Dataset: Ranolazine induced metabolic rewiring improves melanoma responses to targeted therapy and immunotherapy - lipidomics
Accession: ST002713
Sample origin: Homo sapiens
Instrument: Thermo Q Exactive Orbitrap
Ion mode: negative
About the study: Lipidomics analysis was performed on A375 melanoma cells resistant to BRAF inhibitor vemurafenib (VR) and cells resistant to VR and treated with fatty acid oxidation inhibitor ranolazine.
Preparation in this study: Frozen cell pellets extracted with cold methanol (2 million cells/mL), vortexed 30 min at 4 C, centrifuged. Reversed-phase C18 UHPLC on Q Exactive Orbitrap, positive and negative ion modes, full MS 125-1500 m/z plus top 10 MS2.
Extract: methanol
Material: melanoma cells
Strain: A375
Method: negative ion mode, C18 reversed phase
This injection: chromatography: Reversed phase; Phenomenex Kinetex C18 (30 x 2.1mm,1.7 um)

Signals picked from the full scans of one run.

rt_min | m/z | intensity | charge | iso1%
2.82 | 297.1710 | 4.0e4 | - | -
2.82 | 483.3685 | 3.7e4 | - | -
2.82 | 443.1923 | 3.3e4 | - | -
2.83 | 717.4724 | 7.5e4 | - | -
2.83 | 417.3762 | 6.5e4 | - | -
2.83 | 552.2663 | 4.1e4 | - | -
2.83 | 667.5893 | 4.1e4 | - | -
2.83 | 526.2513 | 3.5e4 | - | -
2.83 | 253.1447 | 3.4e4 | - | -
2.83 | 587.3415 | 3.3e4 | - | -
2.84 | 831.5035 | 1.6e5 | - | -
2.84 | 255.2218 | 7.7e4 | - | -
2.84 | 365.2188 | 6.5e4 | - | -
2.84 | 297.1345 | 5.4e4 | - | -
2.84 | 329.1242 | 5.1e4 | - | -
2.84 | 517.2657 | 4.9e4 | - | -
2.84 | 467.4107 | 4.8e4 | - | -
2.84 | 433.2072 | 4.4e4 | - | -
2.84 | 427.1971 | 4.0e4 | - | -
2.84 | 521.4571 | 4.0e4 | - | -
2.84 | 716.6131 | 3.7e4 | - | -
2.84 | 256.2000 | 3.2e4 | - | -
2.84 | 383.2072 | 3.0e4 | - | -
2.84 | 706.4693 | 6.2e4 | - | -
2.84 | 905.5200 | 5.7e4 | - | -
2.84 | 557.4790 | 5.1e4 | - | -
2.84 | 443.2645 | 4.8e4 | - | -
2.84 | 405.2131 | 4.7e4 | - | -
2.84 | 471.2240 | 4.3e4 | - | -
2.84 | 503.2861 | 4.3e4 | - | -
2.84 | 355.2498 | 3.9e4 | - | -
2.84 | 403.2337 | 3.9e4 | - | -
2.84 | 171.0655 | 3.8e4 | - | -
2.84 | 225.1492 | 3.7e4 | - | -
2.85 | 482.2275 | 9.5e4 | - | -
2.85 | 756.4824 | 5.1e4 | - | -
2.85 | 257.2124 | 4.9e4 | - | -
2.85 | 301.2022 | 4.7e4 | - | -
2.85 | 931.5351 | 4.4e4 | - | -
2.85 | 512.2352 | 3.7e4 | - | -
2.86 | 843.5174 | 1.2e5 | 1 | 52
2.86 | 471.2618 | 1.1e5 | - | -
2.86 | 539.4684 | 5.1e4 | - | -
2.86 | 225.0249 | 4.1e4 | - | -
2.86 | 197.1178 | 4.1e4 | - | -
2.86 | 245.1393 | 4.0e4 | - | -
2.86 | 299.2231 | 3.8e4 | - | -
2.87 | 743.4883 | 1.3e5 | 1 | 74
2.87 | 793.5028 | 6.1e4 | - | -
2.87 | 945.0052 | 5.4e4 | - | -
2.87 | 794.5034 | 5.0e4 | - | -
2.87 | 345.2284 | 4.7e4 | - | -
2.88 | 879.6361 | 1.2e5 | 1 | 55
2.88 | 755.3475 | 1.1e5 | 1 | 64
2.88 | 731.5356 | 9.2e4 | - | -
2.88 | 1165.7231 | 6.8e4 | - | -
2.88 | 187.0969 | 6.8e4 | - | -
2.88 | 385.3118 | 5.7e4 | - | -
2.88 | 417.4214 | 5.0e4 | - | -
2.90 | 335.2962 | 6.3e4 | - | -
2.90 | 731.4873 | 5.1e4 | - | -
2.90 | 287.1866 | 3.9e4 | - | -
2.90 | 150.0662 | 3.7e4 | - | -
2.91 | 421.3097 | 1.3e5 | - | -
2.91 | 819.4124 | 6.4e4 | - | -
2.91 | 269.1509 | 6.1e4 | - | -
2.91 | 951.5126 | 5.5e4 | 2 | 128
2.91 | 215.1649 | 5.3e4 | - | -
2.91 | 643.4355 | 4.5e4 | - | -
2.93 | 613.5614 | 1.3e5 | - | -
2.93 | 329.2883 | 9.1e4 | - | -
2.93 | 983.4608 | 8.5e4 | - | -
2.93 | 669.4513 | 6.4e4 | - | -
2.93 | 323.2957 | 6.3e4 | - | -
2.93 | 173.1174 | 5.7e4 | - | -
2.94 | 945.5105 | 1.6e5 | 2 | 111
2.94 | 968.5117 | 9.6e4 | 1 | 83
2.94 | 846.5273 | 5.6e4 | - | -
2.95 | 895.5351 | 1.0e5 | 1 | 51
2.95 | 361.3114 | 9.6e4 | - | -
2.95 | 256.1999 | 3.3e4 | - | -
2.96 | 795.5201 | 1.3e5 | - | -
2.96 | 286.1663 | 3.9e4 | - | -
2.97 | 775.9524 | 1.6e5 | 2 | 92
2.97 | 775.5621 | 7.2e4 | - | -
2.97 | 771.9317 | 4.9e4 | - | -
2.98 | 200.8583 | 1.0e5 | - | -
2.98 | 135.8936 | 9.7e4 | - | -
2.98 | 211.1335 | 8.7e4 | - | -
2.98 | 695.4666 | 8.6e4 | - | -
2.98 | 375.2936 | 7.4e4 | - | -
2.98 | 952.5172 | 6.6e4 | - | -
2.98 | 935.4600 | 6.3e4 | - | -
2.99 | 327.2544 | 1.1e5 | - | -
2.99 | 659.5121 | 1.0e5 | - | -
2.99 | 477.2704 | 6.9e4 | - | -
2.99 | 670.6082 | 6.2e4 | - | -
2.99 | 269.1396 | 5.6e4 | - | -
2.99 | 719.5352 | 5.5e4 | - | -
2.99 | 563.5048 | 5.4e4 | - | -
2.99 | 207.1385 | 4.9e4 | - | -
2.99 | 798.5310 | 1.5e5 | 1 | 42
2.99 | 961.4755 | 1.1e5 | - | -
2.99 | 829.5220 | 9.3e4 | - | -
2.99 | 459.2605 | 9.1e4 | - | -
2.99 | 637.5780 | 7.7e4 | - | -
2.99 | 433.2445 | 7.6e4 | - | -
2.99 | 481.4629 | 6.8e4 | - | -
2.99 | 389.2184 | 5.8e4 | - | -
2.99 | 463.4160 | 5.4e4 | - | -
2.99 | 361.2239 | 5.4e4 | - | -
2.99 | 457.2809 | 5.3e4 | - | -
2.99 | 353.2700 | 4.5e4 | - | -
2.99 | 343.2491 | 4.3e4 | - | -
3.01 | 449.2946 | 1.4e5 | - | -
3.01 | 593.5154 | 1.2e5 | - | -
3.01 | 697.4822 | 1.0e5 | - | -
3.01 | 581.5156 | 7.7e4 | - | -
3.01 | 623.5266 | 7.5e4 | - | -
3.01 | 479.4474 | 7.3e4 | - | -
3.01 | 327.2179 | 6.3e4 | - | -
3.01 | 391.1977 | 5.8e4 | - | -
3.01 | 451.3796 | 5.3e4 | - | -
3.01 | 567.4632 | 5.2e4 | - | -
3.01 | 517.3022 | 5.1e4 | - | -
3.01 | 197.1177 | 5.1e4 | - | -
3.01 | 353.3427 | 4.4e4 | - | -
3.01 | 439.4160 | 4.3e4 | - | -
3.02 | 707.4281 | 1.7e5 | - | -
3.02 | 784.3817 | 7.8e4 | - | -
3.02 | 505.4631 | 7.1e4 | - | -
3.02 | 369.2647 | 6.0e4 | - | -
3.02 | 437.3637 | 5.7e4 | - | -
3.02 | 515.2863 | 5.5e4 | - | -
3.03 | 679.6248 | 1.0e5 | - | -
3.03 | 874.5527 | 9.1e4 | - | -
3.03 | 1225.7437 | 8.7e4 | - | -
3.03 | 535.4735 | 7.0e4 | - | -
3.03 | 509.4576 | 6.7e4 | - | -
3.03 | 467.4472 | 6.0e4 | - | -
3.03 | 533.2967 | 5.8e4 | - | -
3.03 | 383.2439 | 5.7e4 | - | -
3.03 | 455.2293 | 5.0e4 | - | -
3.03 | 325.1659 | 4.8e4 | - | -
3.03 | 239.0923 | 4.4e4 | - | -
3.04 | 647.4670 | 1.4e5 | - | -
3.04 | 577.5204 | 9.0e4 | - | -
3.04 | 363.3272 | 7.8e4 | - | -
3.04 | 685.5295 | 6.3e4 | - | -
3.05 | 1233.7842 | 1.3e5 | 1 | 85
3.05 | 811.9633 | 1.2e5 | - | -
3.05 | 1436.8645 | 8.2e4 | 1 | 95
3.05 | 861.4650 | 7.2e4 | - | -
3.05 | 271.1554 | 5.0e4 | - | -
3.06 | 777.4623 | 7.4e4 | - | -
3.08 | 699.4976 | 1.6e5 | - | -
3.08 | 1022.6631 | 1.0e5 | - | -
3.08 | 791.5193 | 6.9e4 | - | -
3.08 | 491.2863 | 5.0e4 | - | -
3.08 | 385.2597 | 4.5e4 | - | -
3.09 | 1450.8793 | 1.1e5 | - | -
3.09 | 888.4736 | 8.3e4 | - | -
3.09 | 535.4043 | 8.1e4 | - | -
3.09 | 181.0974 | 5.5e4 | - | -
3.10 | 1247.8015 | 1.4e5 | 1 | 89
3.10 | 224.0272 | 1.3e5 | - | -
3.10 | 723.4992 | 1.2e5 | - | -
3.10 | 225.0249 | 9.6e4 | - | -
3.10 | 401.1819 | 8.3e4 | - | -
3.10 | 365.2186 | 7.4e4 | - | -
3.10 | 225.1130 | 6.9e4 | - | -
3.10 | 501.2708 | 5.5e4 | - | -
3.10 | 299.2229 | 5.5e4 | - | -
3.10 | 875.4738 | 1.1e5 | - | -
3.10 | 842.9814 | 8.8e4 | 2 | 124
3.10 | 523.4731 | 7.9e4 | - | -
3.10 | 939.5956 | 7.5e4 | - | -
3.10 | 607.5673 | 6.6e4 | - | -
3.11 | 799.9634 | 1.6e5 | 2 | 79
3.11 | 686.4771 | 1.1e5 | - | -
3.11 | 748.9468 | 1.1e5 | 2 | 97
3.11 | 519.3908 | 7.8e4 | - | -
3.11 | 457.2447 | 7.6e4 | - | -
3.11 | 325.2386 | 7.0e4 | - | -
3.11 | 361.1871 | 5.8e4 | - | -
3.11 | 287.1866 | 5.3e4 | - | -
3.11 | 136.0755 | 5.2e4 | - | -
3.11 | 333.1921 | 4.5e4 | - | -
3.11 | 401.2546 | 4.3e4 | - | -
3.11 | 457.2084 | 4.1e4 | - | -
3.12 | 731.9444 | 1.4e5 | - | -
3.12 | 517.2657 | 7.3e4 | - | -
3.12 | 311.1503 | 5.6e4 | - | -
3.14 | 877.5801 | 1.6e5 | - | -
3.14 | 271.1917 | 9.1e4 | - | -
3.14 | 1493.1254 | 7.4e4 | - | -
3.14 | 752.5354 | 6.9e4 | - | -
3.15 | 283.1918 | 8.2e4 | - | -
3.15 | 153.1023 | 7.1e4 | - | -
3.15 | 1270.7635 | 6.5e4 | - | -
3.16 | 941.6121 | 1.3e5 | - | -
3.16 | 623.5628 | 1.0e5 | - | -
3.16 | 649.6145 | 1.0e5 | - | -
3.16 | 521.4941 | 9.7e4 | - | -
3.16 | 148.0757 | 8.8e4 | - | -
3.16 | 551.5049 | 8.6e4 | - | -
3.16 | 665.5734 | 8.4e4 | - | -
3.16 | 523.5097 | 7.5e4 | - | -
3.16 | 940.6053 | 7.4e4 | - | -
3.16 | 375.1663 | 6.8e4 | - | -
3.16 | 509.4949 | 6.6e4 | - | -
3.18 | 619.5676 | 1.6e5 | - | -
3.18 | 1249.8150 | 1.6e5 | - | -
3.18 | 360.2394 | 1.3e5 | - | -
3.18 | 297.0473 | 1.2e5 | - | -
3.18 | 614.3587 | 1.1e5 | - | -
3.18 | 721.6717 | 1.1e5 | - | -
3.18 | 744.4980 | 1.1e5 | - | -
3.18 | 593.5520 | 1.1e5 | - | -
3.18 | 635.5626 | 1.0e5 | - | -
3.18 | 547.5099 | 9.5e4 | - | -
3.18 | 691.6615 | 9.1e4 | - | -
3.18 | 317.1243 | 9.0e4 | - | -
3.18 | 327.1451 | 8.6e4 | - | -
3.18 | 343.2127 | 7.4e4 | - | -
3.18 | 539.3257 | 7.3e4 | - | -
3.18 | 735.6521 | 7.3e4 | - | -
3.18 | 424.3881 | 6.8e4 | - | -
3.20 | 473.2828 | 1.2e5 | - | -
3.20 | 677.6093 | 1.2e5 | - | -
3.20 | 415.2345 | 1.1e5 | - | -
3.20 | 467.4107 | 9.9e4 | - | -
3.20 | 563.5410 | 9.4e4 | - | -
3.20 | 399.2025 | 8.6e4 | - | -
3.20 | 461.2760 | 5.8e4 | - | -
3.21 | 533.3522 | 1.4e5 | - | -
3.21 | 255.1240 | 8.2e4 | - | -
3.21 | 403.2340 | 7.8e4 | - | -
3.21 | 489.2709 | 7.2e4 | - | -
3.21 | 443.2288 | 6.9e4 | - | -
3.23 | 942.6225 | 1.4e5 | - | -
3.23 | 341.2335 | 1.2e5 | - | -
3.23 | 715.5756 | 1.1e5 | - | -
3.23 | 385.2234 | 6.9e4 | - | -
3.23 | 565.5568 | 6.8e4 | - | -
3.25 | 1480.0724 | 1.4e5 | 1 | 97
3.25 | 359.2078 | 8.2e4 | - | -
3.25 | 375.2026 | 7.6e4 | - | -
3.25 | 213.0764 | 7.4e4 | - | -
3.25 | 287.1503 | 6.6e4 | - | -
3.25 | 355.2129 | 6.1e4 | - | -
3.27 | 1472.0617 | 1.1e5 | - | -
3.27 | 313.2387 | 1.1e5 | - | -
3.27 | 763.7190 | 1.0e5 | - | -
3.27 | 461.2397 | 9.9e4 | - | -
3.27 | 357.2286 | 6.3e4 | - | -
3.27 | 299.1139 | 6.1e4 | - | -
3.29 | 926.6112 | 1.5e5 | - | -
3.29 | 1474.0821 | 1.3e5 | 1 | 99
3.29 | 944.6394 | 1.2e5 | - | -
3.29 | 213.1128 | 7.7e4 | - | -
3.30 | 838.5982 | 1.6e5 | 1 | 63
3.30 | 696.4937 | 1.2e5 | - | -
3.30 | 661.6149 | 1.0e5 | - | -
3.30 | 481.4267 | 8.3e4 | - | -
3.30 | 289.1295 | 7.8e4 | - | -
3.32 | 1190.7777 | 1.6e5 | 1 | 59
3.32 | 620.5380 | 1.4e5 | - | -
3.32 | 829.5356 | 1.4e5 | 1 | 63
3.32 | 273.0982 | 1.1e5 | - | -
3.32 | 855.6628 | 1.0e5 | - | -
3.32 | 295.2279 | 7.7e4 | - | -
3.32 | 1484.1017 | 1.6e5 | - | -
3.32 | 719.6560 | 1.3e5 | - | -
3.32 | 871.5815 | 1.0e5 | - | -
3.32 | 942.6898 | 1.0e5 | - | -
3.32 | 849.5468 | 9.4e4 | - | -
3.32 | 908.6388 | 7.9e4 | - | -
3.34 | 813.5424 | 1.0e5 | - | -
3.34 | 477.2705 | 1.0e5 | - | -
3.34 | 383.2806 | 9.6e4 | - | -
3.34 | 399.2389 | 8.3e4 | - | -
3.34 | 593.5871 | 6.9e4 | - | -
3.37 | 884.6363 | 1.2e5 | - | -
3.37 | 1494.0883 | 1.1e5 | 1 | 89
3.37 | 1468.0725 | 1.1e5 | - | -
3.37 | 805.7647 | 9.8e4 | - | -
3.37 | 1490.1265 | 9.5e4 | - | -
3.37 | 283.1190 | 7.5e4 | - | -
3.37 | 547.4223 | 7.1e4 | - | -
3.39 | 807.5509 | 1.7e5 | - | -
3.39 | 902.6080 | 9.9e4 | - | -
3.39 | 387.1665 | 7.2e4 | - | -
3.41 | 1007.6978 | 1.7e5 | - | -
3.41 | 357.1926 | 1.6e5 | - | -
3.41 | 1180.7943 | 1.4e5 | 1 | 80
3.41 | 259.1552 | 1.2e5 | - | -
3.41 | 1033.7155 | 1.1e5 | - | -
3.41 | 761.7038 | 1.1e5 | - | -
3.41 | 475.2551 | 1.0e5 | - | -
3.41 | 429.2132 | 9.7e4 | - | -
3.41 | 473.2396 | 9.1e4 | - | -
3.41 | 317.1971 | 8.1e4 | - | -
3.41 | 285.1346 | 7.9e4 | - | -
3.41 | 355.1765 | 7.6e4 | - | -
3.41 | 419.2291 | 7.2e4 | - | -
3.43 | 431.2290 | 1.4e5 | - | -
3.43 | 798.6544 | 1.3e5 | - | -
3.43 | 771.6361 | 1.2e5 | - | -
3.43 | 343.2128 | 8.2e4 | - | -
3.43 | 157.0496 | 7.6e4 | - | -
3.43 | 289.1296 | 7.4e4 | - | -
3.44 | 882.6609 | 1.3e5 | - | -
3.44 | 1175.8145 | 1.2e5 | - | -
3.44 | 716.5583 | 1.1e5 | - | -
3.44 | 897.7094 | 9.8e4 | - | -
3.46 | 705.6766 | 1.6e5 | - | -
3.46 | 831.6642 | 1.6e5 | - | -
3.46 | 665.5372 | 1.5e5 | - | -
3.46 | 639.5217 | 1.4e5 | 1 | 56
3.46 | 742.5723 | 1.0e5 | - | -
3.47 | 926.6854 | 1.5e5 | - | -
3.47 | 781.5933 | 1.2e5 | - | -
3.47 | 271.2281 | 6.8e4 | - | -
3.48 | 652.5889 | 1.6e5 | - | -
3.48 | 998.7503 | 1.3e5 | - | -
3.48 | 613.5047 | 1.0e5 | - | -
3.48 | 1445.9489 | 8.3e4 | 1 | 73
3.48 | 796.6672 | 1.4e5 | - | -
3.48 | 1020.7506 | 8.5e4 | - | -
3.49 | 834.6610 | 1.6e5 | - | -
3.49 | 644.5989 | 1.5e5 | - | -
3.49 | 690.6053 | 1.4e5 | 1 | 44
3.49 | 1409.9503 | 1.3e5 | 1 | 81
3.49 | 1046.7744 | 1.2e5 | - | -
3.49 | 812.6176 | 1.0e5 | - | -
3.49 | 685.5421 | 8.4e4 | - | -
3.49 | 895.7042 | 7.1e4 | - | -
3.49 | 1383.9353 | 6.7e4 | - | -
3.51 | 899.7272 | 1.2e5 | - | -
3.51 | 782.6076 | 1.2e5 | - | -
3.51 | 1471.9657 | 6.3e4 | - | -
3.52 | 667.5528 | 1.7e5 | - | -
3.52 | 952.7048 | 1.4e5 | - | -
3.52 | 928.7033 | 1.4e5 | - | -
3.52 | 897.7234 | 1.3e5 | - | -
3.52 | 807.6065 | 1.3e5 | - | -
3.52 | 1131.3377 | 1.2e5 | 2 | 108
3.52 | 1385.9500 | 1.0e5 | - | -
3.52 | 910.6928 | 8.1e4 | - | -
3.52 | 799.6677 | 7.6e4 | - | -
3.52 | 774.5954 | 7.6e4 | - | -
3.53 | 850.6373 | 1.4e5 | - | -
3.53 | 790.5643 | 1.3e5 | - | -
3.53 | 747.7245 | 1.2e5 | - | -
3.53 | 1119.3364 | 1.0e5 | 2 | 123
3.53 | 718.6370 | 9.0e4 | - | -
3.55 | 666.6053 | 1.3e5 | - | -
3.55 | 732.5896 | 1.3e5 | - | -
3.55 | 1361.9497 | 1.1e5 | - | -
3.55 | 887.7287 | 8.8e4 | - | -
3.55 | 508.5185 | 6.7e4 | - | -
3.56 | 725.4953 | 1.4e5 | - | -
3.56 | 730.6473 | 1.1e5 | - | -
3.56 | 1106.8338 | 9.0e4 | - | -
3.56 | 211.1087 | 7.8e4 | - | -
3.56 | 1463.9975 | 7.6e4 | - | -
3.56 | 687.5583 | 6.8e4 | - | -
3.57 | 700.4866 | 1.6e5 | - | -
3.57 | 1466.0120 | 1.6e5 | - | -
3.57 | 732.6543 | 1.5e5 | - | -
3.57 | 1363.9638 | 1.4e5 | 1 | 66
3.57 | 713.4941 | 1.4e5 | - | -
3.57 | 784.6230 | 1.2e5 | - | -
3.57 | 862.6927 | 1.2e5 | - | -
3.57 | 726.5021 | 1.1e5 | - | -
3.57 | 169.0976 | 7.8e4 | - | -
3.57 | 183.1134 | 7.0e4 | - | -
3.58 | 697.6118 | 1.4e5 | - | -
3.58 | 1120.3432 | 1.0e5 | 2 | 142
3.58 | 898.7369 | 8.4e4 | - | -
3.59 | 1107.3397 | 1.2e5 | 2 | 160
3.59 | 325.3119 | 6.7e4 | - | -
3.60 | 155.9998 | 1.4e5 | - | -
3.60 | 727.5101 | 1.3e5 | - | -
3.60 | 156.2266 | 1.2e5 | - | -
3.60 | 156.1114 | 1.2e5 | - | -
3.60 | 158.8905 | 1.0e5 | - | -
3.60 | 1468.0282 | 9.6e4 | 1 | 97
3.60 | 930.7177 | 8.6e4 | - | -
3.60 | 413.2185 | 8.3e4 | - | -
3.60 | 605.4465 | 7.9e4 | - | -
3.60 | 790.7744 | 5.1e4 | - | -
3.60 | 243.0873 | 5.1e4 | - | -
3.61 | 536.5497 | 9.2e4 | - | -
3.61 | 159.0020 | 9.2e4 | - | -
3.61 | 136.8906 | 7.9e4 | - | -
3.61 | 283.2287 | 7.2e4 | - | -
3.61 | 365.1640 | 7.2e4 | - | -
3.61 | 475.2559 | 7.1e4 | - | -
